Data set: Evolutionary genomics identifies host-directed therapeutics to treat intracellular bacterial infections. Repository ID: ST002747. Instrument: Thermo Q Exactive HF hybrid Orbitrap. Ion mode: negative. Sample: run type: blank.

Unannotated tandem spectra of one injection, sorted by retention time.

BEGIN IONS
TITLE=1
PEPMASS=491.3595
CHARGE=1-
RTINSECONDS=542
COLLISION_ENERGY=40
301.7861 100
94.0785 23
114.5093 22
65.2092 20
85.6607 20
72.1790 20
61.9597 19
67.3208 19
70.8721 19
108.2515 19
52.5696 18
125.5341 18
END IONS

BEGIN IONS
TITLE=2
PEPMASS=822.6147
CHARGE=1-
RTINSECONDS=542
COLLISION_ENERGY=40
61.9871 100
301.7964 8
529.5392 6
615.7712 5
498.3133 5
213.2212 5
END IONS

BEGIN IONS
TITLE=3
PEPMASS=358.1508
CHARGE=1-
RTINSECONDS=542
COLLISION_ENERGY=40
59.0126 100
184.0427 60
301.7868 49
329.0244 32
115.1361 32
188.8393 31
END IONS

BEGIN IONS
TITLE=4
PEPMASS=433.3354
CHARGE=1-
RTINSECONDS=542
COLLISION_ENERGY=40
59.0128 100
135.3580 31
173.3410 31
114.5338 27
183.7632 27
62.7647 26
END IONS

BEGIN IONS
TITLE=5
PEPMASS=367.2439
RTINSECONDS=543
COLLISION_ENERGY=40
301.7978 100
300.7589 65
321.0190 51
210.2196 46
72.0734 45
END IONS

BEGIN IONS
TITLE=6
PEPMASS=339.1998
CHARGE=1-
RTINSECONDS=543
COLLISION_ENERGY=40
339.1998 100
183.0114 43
301.7896 7
327.7867 5
232.1779 5
99.9970 5
72.9692 5
165.8877 4
END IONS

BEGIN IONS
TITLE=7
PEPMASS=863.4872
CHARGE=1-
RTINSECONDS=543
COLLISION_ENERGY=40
61.9871 100
301.7905 19
765.0674 16
825.5128 14
END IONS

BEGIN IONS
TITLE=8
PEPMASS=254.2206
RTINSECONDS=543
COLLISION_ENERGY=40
254.2209 100
63.9383 7
109.9052 6
188.0563 6
117.0454 6
END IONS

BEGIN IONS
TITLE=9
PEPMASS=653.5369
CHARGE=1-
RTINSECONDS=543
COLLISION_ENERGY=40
59.0126 100
546.9644 24
277.1389 23
81.1125 20
END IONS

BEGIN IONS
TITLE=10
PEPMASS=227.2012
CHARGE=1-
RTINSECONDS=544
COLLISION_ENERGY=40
227.2013 100
80.8010 10
145.1894 9
76.6433 8
78.9691 7
END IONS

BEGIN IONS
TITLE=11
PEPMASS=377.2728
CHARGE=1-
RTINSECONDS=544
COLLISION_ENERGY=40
301.7767 100
301.8106 59
311.3576 46
286.1690 46
56.9721 42
215.9275 38
374.8941 38
69.8922 37
END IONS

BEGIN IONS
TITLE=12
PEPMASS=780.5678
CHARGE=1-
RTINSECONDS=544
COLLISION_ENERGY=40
61.9870 100
581.1879 7
72.9470 6
213.1324 6
91.9828 5
END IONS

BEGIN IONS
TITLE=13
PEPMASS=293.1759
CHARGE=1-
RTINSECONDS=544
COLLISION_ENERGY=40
221.1542 100
293.1778 64
236.1045 60
220.1464 45
193.1584 37
96.9586 31
136.0885 20
249.1864 14
192.1150 14
205.1232 11
274.8803 8
71.0125 7
235.1325 7
146.8211 5
228.1673 5
END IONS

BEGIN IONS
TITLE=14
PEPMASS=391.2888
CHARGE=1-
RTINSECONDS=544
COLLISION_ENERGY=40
59.0126 100
301.7804 2
331.2657 2
END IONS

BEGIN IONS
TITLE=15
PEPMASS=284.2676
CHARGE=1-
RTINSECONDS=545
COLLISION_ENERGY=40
284.2674 100
61.9870 6
57.0664 5
282.3347 5
END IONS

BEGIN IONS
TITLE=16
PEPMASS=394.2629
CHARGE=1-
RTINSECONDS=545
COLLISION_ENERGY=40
61.9872 100
301.7779 33
59.0128 27
312.1729 23
256.7413 21
112.8802 18
76.0088 16
119.1139 16
END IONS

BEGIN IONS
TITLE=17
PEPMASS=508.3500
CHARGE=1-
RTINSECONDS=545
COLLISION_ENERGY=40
61.9870 100
301.8042 27
407.6902 21
63.8913 19
52.0059 18
END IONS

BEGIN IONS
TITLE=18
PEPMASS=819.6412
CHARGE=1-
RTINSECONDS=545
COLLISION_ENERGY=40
627.5195 100
759.6115 61
301.7948 57
71.9256 35
486.1821 34
420.2271 29
229.1616 27
110.8404 26
103.1165 26
END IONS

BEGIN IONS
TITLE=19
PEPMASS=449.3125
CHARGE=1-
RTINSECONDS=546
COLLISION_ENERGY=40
301.7929 100
170.1534 66
79.8403 60
329.1348 57
END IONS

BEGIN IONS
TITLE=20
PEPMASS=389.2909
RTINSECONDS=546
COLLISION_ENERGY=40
59.0127 100
77.6365 38
123.9515 26
95.6784 24
80.9559 23
END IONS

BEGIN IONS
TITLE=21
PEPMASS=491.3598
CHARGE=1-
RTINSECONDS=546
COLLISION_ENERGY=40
301.7836 100
155.4987 22
66.9922 22
158.4348 22
68.4121 20
76.4205 20
290.7162 19
69.6433 19
91.4322 18
END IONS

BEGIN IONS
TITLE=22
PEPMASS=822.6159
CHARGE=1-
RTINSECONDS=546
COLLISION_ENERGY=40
61.9871 100
301.7860 7
603.6902 6
214.0968 5
279.9212 5
81.0242 5
END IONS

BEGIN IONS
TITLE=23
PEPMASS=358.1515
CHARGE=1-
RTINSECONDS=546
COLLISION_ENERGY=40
59.0126 100
184.0423 58
301.7935 48
187.2047 29
END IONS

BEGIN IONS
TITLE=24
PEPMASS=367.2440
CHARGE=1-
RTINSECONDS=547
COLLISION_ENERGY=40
301.7913 100
217.0009 43
54.0603 39
138.9807 39
87.0934 37
END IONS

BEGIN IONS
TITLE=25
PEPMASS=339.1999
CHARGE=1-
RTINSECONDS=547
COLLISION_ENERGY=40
339.2001 100
183.0112 37
301.8062 7
164.0192 4
END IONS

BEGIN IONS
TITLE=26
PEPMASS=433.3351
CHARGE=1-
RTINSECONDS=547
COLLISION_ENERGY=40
59.0126 100
301.7888 42
61.9872 28
407.2978 26
303.1239 22
266.2577 22
67.9313 20
END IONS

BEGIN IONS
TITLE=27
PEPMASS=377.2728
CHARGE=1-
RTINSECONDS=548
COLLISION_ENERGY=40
301.7845 100
70.2853 76
67.6958 67
58.3174 64
END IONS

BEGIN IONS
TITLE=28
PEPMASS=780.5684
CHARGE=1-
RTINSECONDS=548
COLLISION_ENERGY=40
61.9870 100
301.7996 19
598.2012 6
275.0854 5
END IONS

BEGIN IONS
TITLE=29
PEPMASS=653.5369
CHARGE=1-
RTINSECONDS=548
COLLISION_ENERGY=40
59.0127 100
301.7864 42
61.9872 37
213.0785 28
345.1552 26
624.8397 26
101.9550 25
54.0278 22
END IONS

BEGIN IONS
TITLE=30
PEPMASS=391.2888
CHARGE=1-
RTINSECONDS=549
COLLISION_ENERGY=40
59.0125 100
301.7930 2
331.2643 2
END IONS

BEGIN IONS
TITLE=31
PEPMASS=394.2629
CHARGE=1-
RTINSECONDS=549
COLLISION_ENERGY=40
61.9871 100
312.1732 24
59.0128 23
301.8036 18
283.7508 15
152.0414 15
END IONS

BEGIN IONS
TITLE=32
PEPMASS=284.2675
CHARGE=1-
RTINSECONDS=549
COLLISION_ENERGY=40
284.2672 100
140.9123 6
108.5251 6
90.7670 5
62.3803 5
END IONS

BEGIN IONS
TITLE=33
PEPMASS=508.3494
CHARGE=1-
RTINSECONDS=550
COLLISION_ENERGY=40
61.9872 100
301.8040 40
272.1009 29
470.6734 28
275.0043 28
279.0239 24
END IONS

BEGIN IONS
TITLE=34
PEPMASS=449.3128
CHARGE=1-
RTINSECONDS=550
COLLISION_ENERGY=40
301.7929 100
325.8250 54
103.9177 47
180.1717 47
165.0364 46
53.9129 43
58.9153 42
END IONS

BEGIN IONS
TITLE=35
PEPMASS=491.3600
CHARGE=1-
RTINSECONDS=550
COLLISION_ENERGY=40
301.7936 100
379.0552 19
161.1558 19
227.1933 18
398.8494 18
END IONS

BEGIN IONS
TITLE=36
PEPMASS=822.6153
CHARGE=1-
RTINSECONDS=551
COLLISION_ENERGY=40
61.9871 100
473.9663 6
222.9952 5
171.1481 5
80.0118 5
368.2891 5
END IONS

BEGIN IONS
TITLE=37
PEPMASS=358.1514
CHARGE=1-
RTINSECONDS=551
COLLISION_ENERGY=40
59.0126 100
184.0429 56
301.8096 42
301.7711 34
333.3427 28
334.0797 27
341.8884 27
349.9549 26
261.1337 25
232.1814 24
266.7156 24
END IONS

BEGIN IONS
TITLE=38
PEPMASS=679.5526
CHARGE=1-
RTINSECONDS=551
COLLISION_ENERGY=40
59.0128 100
301.7814 56
475.4534 39
128.9892 38
82.9171 37
138.9760 35
91.9211 34
END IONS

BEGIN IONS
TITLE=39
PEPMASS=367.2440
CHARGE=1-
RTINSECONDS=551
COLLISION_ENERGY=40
301.7720 100
301.8142 52
208.0742 31
151.8306 30
328.9431 27
120.0359 26
END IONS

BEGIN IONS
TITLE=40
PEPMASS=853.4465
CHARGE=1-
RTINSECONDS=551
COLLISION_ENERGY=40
61.9871 100
301.7923 8
502.2870 5
314.6954 4
613.9223 4
END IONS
